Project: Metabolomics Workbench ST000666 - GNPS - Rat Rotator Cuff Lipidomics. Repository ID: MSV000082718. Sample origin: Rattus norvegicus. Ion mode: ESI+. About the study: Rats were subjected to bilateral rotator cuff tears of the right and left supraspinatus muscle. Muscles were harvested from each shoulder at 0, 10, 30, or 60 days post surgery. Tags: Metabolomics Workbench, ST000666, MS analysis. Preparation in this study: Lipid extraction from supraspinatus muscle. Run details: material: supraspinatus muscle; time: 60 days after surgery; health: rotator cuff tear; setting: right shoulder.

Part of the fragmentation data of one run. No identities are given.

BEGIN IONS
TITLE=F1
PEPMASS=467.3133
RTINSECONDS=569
181.0851 4
197.0808 57
217.1942 4
231.1018 4
237.1121 6
239.2353 4
381.2444 4
399.2523 18
435.2888 5
439.2851 7
439.3752 81
449.3037 8
467.3130 100
END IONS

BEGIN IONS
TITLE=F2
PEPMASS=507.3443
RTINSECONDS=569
195.0985 4
197.0814 60
215.1785 5
235.0984 6
237.1149 10
399.2515 8
435.2870 5
439.2754 6
439.3760 42
449.3053 4
467.3132 94
467.4083 100
507.3479 41
END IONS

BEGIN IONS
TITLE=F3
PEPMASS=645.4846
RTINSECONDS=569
149.1317 2
163.1482 3
189.1627 2
197.0800 53
231.1013 2
231.2097 2
237.1127 5
263.1288 2
439.3796 3
441.3071 3
467.3095 6
467.3269 3
467.4067 11
491.3485 4
507.3511 6
523.3765 35
523.4689 22
627.4835 3
645.4854 100
END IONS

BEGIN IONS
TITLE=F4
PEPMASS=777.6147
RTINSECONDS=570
265.2530 5
437.3620 34
439.3774 62
465.3935 100
467.4091 19
480.4078 5
493.4253 10
504.4106 5
521.4575 5
523.4734 6
548.4722 6
549.4835 26
551.5013 13
575.5020 5
576.5045 14
577.5167 79
605.5494 42
738.6567 24
END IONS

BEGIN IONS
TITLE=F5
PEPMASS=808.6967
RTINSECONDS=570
184.0732 11
437.3610 4
439.3765 7
465.3938 14
480.4119 4
504.4109 5
523.4694 15
535.4351 5
548.4713 5
549.4859 39
551.5029 82
575.5055 5
576.5060 12
577.5165 62
605.5502 14
738.6616 6
749.5093 4
777.6741 71
791.6766 6
808.6996 100
END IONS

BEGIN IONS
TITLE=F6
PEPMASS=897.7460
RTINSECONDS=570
277.2167 1
279.2327 1
545.4536 1
569.4531 1
571.4696 2
575.5021 3
577.5177 14
589.4818 1
591.4965 10
593.5107 2
601.5215 1
603.5334 3
605.5426 1
613.4813 3
615.4961 3
617.5125 17
619.5250 1
641.5110 1
873.7498 2
890.7521 5
894.9049 1
897.7426 100
END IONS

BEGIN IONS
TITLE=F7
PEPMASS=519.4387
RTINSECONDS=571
209.1891 2
465.3904 23
493.4214 36
519.4380 100
END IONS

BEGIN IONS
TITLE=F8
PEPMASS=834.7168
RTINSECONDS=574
523.4698 12
531.4399 6
533.4549 5
547.4719 4
549.4852 14
551.5000 3
557.4536 3
561.4462 6
575.5015 37
577.5168 60
597.4869 3
599.5048 3
603.5316 10
605.5483 3
811.6796 5
814.6909 7
817.6856 5
828.7035 42
834.7150 100
END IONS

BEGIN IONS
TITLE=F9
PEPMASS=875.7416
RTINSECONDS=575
575.5020 6
576.5067 4
577.5161 6
617.5074 11
852.7074 4
873.7453 100
875.7427 92
END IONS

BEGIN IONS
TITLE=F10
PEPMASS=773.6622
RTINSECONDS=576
453.3927 42
465.3897 5
467.4063 7
479.4076 66
481.4211 17
493.4245 15
495.4381 8
507.4397 13
509.4584 5
521.4559 6
535.4665 8
549.4852 9
563.5007 18
577.5153 55
591.5334 5
726.6567 4
752.6746 100
773.6609 56
END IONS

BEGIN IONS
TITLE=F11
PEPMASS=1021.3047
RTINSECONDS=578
299.0607 6
355.0689 8
429.0862 11
503.1047 8
921.7249 100
979.7995 8
980.2714 78
1021.3011 46
END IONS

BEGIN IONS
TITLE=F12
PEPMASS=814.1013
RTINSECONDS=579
184.0724 7
479.4082 27
481.4222 48
491.4124 8
493.4221 10
505.4258 31
507.4410 30
519.4372 30
521.4531 8
522.5241 4
533.4553 20
535.4684 13
547.4691 15
549.4850 6
561.4849 26
575.5000 25
577.5178 7
589.5202 12
603.5314 15
778.6899 100
END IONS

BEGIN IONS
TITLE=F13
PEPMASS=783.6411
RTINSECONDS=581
184.0731 18
467.4084 100
495.4401 92
523.4696 55
551.5002 38
740.6740 50
783.6442 70
END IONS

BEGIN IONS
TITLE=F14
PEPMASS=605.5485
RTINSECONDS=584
217.0169 4
495.4391 33
571.4702 72
605.5460 100
END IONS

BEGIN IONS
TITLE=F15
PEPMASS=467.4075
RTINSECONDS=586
57.0737 2
71.0879 2
155.1429 3
165.0902 2
289.2932 2
411.3622 2
417.3677 4
429.3689 47
445.3661 28
467.4071 100
END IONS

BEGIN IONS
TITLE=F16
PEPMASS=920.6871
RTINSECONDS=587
311.2384 5
312.2399 5
337.2722 8
338.2765 7
573.4842 39
574.4892 100
575.4911 84
577.5102 5
597.4839 11
598.4875 29
599.4941 43
600.5040 42
601.5079 41
603.5297 5
605.5454 9
606.5491 8
607.5526 8
618.5137 9
619.5193 14
620.5314 9
621.4836 17
621.5369 8
622.4883 36
623.4922 45
624.5020 8
625.5067 11
647.4955 10
647.5541 4
648.5037 24
649.5054 30
833.7314 6
851.7076 29
885.7232 6
903.7325 84
909.7589 89
917.8418 11
END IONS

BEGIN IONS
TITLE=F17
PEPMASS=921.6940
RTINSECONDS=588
311.2504 6
312.2512 8
337.2715 7
338.2752 6
573.4826 36
574.4877 95
575.4914 100
576.4941 33
577.5148 6
597.4858 8
598.4865 28
599.4914 46
600.5005 48
601.5069 47
602.5116 16
605.5432 9
606.5455 10
607.5533 8
618.5086 9
619.5193 12
620.5255 13
621.4846 12
621.5306 15
622.4860 37
623.4905 50
624.4944 22
625.5038 12
647.4973 8
647.5574 5
648.5024 22
649.5060 36
650.5067 11
886.7408 6
903.7349 33
904.7296 54
918.8362 5
END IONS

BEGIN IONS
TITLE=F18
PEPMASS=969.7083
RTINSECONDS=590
195.0359 12
203.1793 5
269.2256 6
287.2365 5
311.2366 5
337.2734 13
338.2766 6
339.2881 7
597.4865 4
622.4890 6
623.4999 59
624.5037 100
626.5188 4
647.4999 44
648.5038 89
649.5157 20
650.5181 39
669.4839 4
670.4896 9
671.4973 8
672.5033 18
903.7355 12
939.6877 23
939.7785 7
952.7420 52
966.6985 9
END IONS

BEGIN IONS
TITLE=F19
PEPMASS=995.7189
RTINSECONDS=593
195.0358 43
387.2891 6
647.4982 21
648.5043 9
649.5155 58
650.5193 26
671.5002 6
672.5015 5
673.5102 46
674.5136 28
675.5299 4
697.5181 8
698.5206 4
949.7168 35
973.7224 100
977.7603 14
978.7595 13
END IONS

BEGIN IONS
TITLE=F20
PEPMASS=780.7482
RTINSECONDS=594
479.4055 7
481.4233 36
493.4232 12
495.4391 20
507.4387 100
509.4541 70
521.4540 75
523.4698 21
535.4700 84
537.4841 23
549.4840 36
551.5018 7
563.5009 27
573.4852 59
577.5151 17
591.5322 9
605.5468 6
754.6844 14
END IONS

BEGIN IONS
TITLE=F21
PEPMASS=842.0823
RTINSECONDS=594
507.4387 18
509.4537 41
521.4542 22
533.4537 47
535.4705 100
547.4715 62
549.4885 20
561.4860 48
563.5032 11
575.5002 28
589.5189 7
806.5657 4
806.7223 78
END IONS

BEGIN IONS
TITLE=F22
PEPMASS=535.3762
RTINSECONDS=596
81.0715 4
145.1015 4
149.1310 7
151.0707 7
189.1602 2
197.0800 59
215.1807 7
217.1856 3
219.2130 3
220.1151 3
237.1105 5
291.2065 4
299.1603 4
313.2697 3
458.1418 5
503.3566 3
535.3757 100
END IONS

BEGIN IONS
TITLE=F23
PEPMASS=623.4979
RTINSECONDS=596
337.2717 4
599.4999 47
603.4362 5
603.5295 27
623.5004 100
END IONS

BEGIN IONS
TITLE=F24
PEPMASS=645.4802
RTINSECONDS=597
197.0811 4
599.5024 26
603.5320 14
623.5001 100
645.4841 9
END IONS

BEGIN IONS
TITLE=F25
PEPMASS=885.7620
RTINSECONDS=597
59.0639 6
263.2379 4
571.4708 17
573.4849 83
575.5012 40
597.4847 29
599.4999 51
601.5180 9
853.7205 6
885.7552 100
END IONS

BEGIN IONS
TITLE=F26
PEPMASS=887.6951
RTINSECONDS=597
573.4850 12
575.4989 6
597.4850 4
599.4974 8
870.7256 4
885.6354 3
885.7565 72
887.7084 100
END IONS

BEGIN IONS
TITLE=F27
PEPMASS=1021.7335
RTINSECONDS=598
195.0356 8
623.4996 49
695.5034 7
925.7213 20
961.7939 17
968.7650 100
END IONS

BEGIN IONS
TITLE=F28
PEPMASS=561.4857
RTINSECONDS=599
263.2339 3
264.2672 11
282.2824 2
530.5189 2
548.4722 37
548.5320 10
561.4832 100
END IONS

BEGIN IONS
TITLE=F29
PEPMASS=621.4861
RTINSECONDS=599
548.4708 10
561.4843 38
571.4655 100
621.4843 97
END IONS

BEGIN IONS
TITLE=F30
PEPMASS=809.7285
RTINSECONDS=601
59.0632 6
184.0722 9
536.4717 5
773.6572 100
809.7252 83
END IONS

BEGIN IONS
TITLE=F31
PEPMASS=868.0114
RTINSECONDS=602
203.1788 5
269.2258 5
285.2411 8
287.2371 5
313.2739 11
523.4696 100
547.4675 4
551.5001 6
571.4685 36
575.4971 6
577.5161 17
599.5004 29
827.7098 5
844.7289 26
END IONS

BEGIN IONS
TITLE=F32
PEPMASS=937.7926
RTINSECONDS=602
59.0640 9
601.5119 2
879.7366 31
893.7097 6
917.6932 42
937.7905 100
END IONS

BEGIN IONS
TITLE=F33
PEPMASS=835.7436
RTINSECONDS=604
59.0639 4
523.4664 29
798.7369 5
799.6755 100
835.7359 96
END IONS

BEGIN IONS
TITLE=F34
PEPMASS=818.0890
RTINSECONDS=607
184.0721 4
523.4708 11
547.4785 7
575.4990 65
625.5146 100
649.5130 98
649.5545 9
785.6901 4
803.6072 6
803.7143 31
END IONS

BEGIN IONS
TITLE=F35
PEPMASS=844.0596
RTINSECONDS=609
261.2225 5
551.5004 14
573.4834 42
623.4979 6
782.5668 14
811.7111 9
829.7244 100
END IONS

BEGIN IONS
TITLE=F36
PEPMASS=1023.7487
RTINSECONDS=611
195.0353 16
623.5004 13
625.5164 10
627.5302 40
651.5302 5
699.5306 12
955.7764 8
972.7975 100
1023.7607 8
END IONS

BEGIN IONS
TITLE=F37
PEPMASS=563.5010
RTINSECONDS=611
165.0912 15
191.1034 4
429.3703 91
563.4986 100
END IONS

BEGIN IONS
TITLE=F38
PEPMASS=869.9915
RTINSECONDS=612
577.5182 5
599.5025 13
837.7291 4
855.7403 100
END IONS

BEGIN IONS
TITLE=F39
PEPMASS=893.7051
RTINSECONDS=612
577.5164 11
578.5252 6
589.5131 4
599.5016 10
837.7328 6
855.7394 100
869.7490 54
END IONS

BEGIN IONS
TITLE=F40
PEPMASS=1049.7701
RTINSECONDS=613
195.0359 19
263.2386 6
265.2540 4
552.5044 6
553.5069 5
575.5012 14
597.4865 7
599.5007 72
601.5156 100
603.5322 20
625.5139 16
881.7574 8
1049.7675 13
END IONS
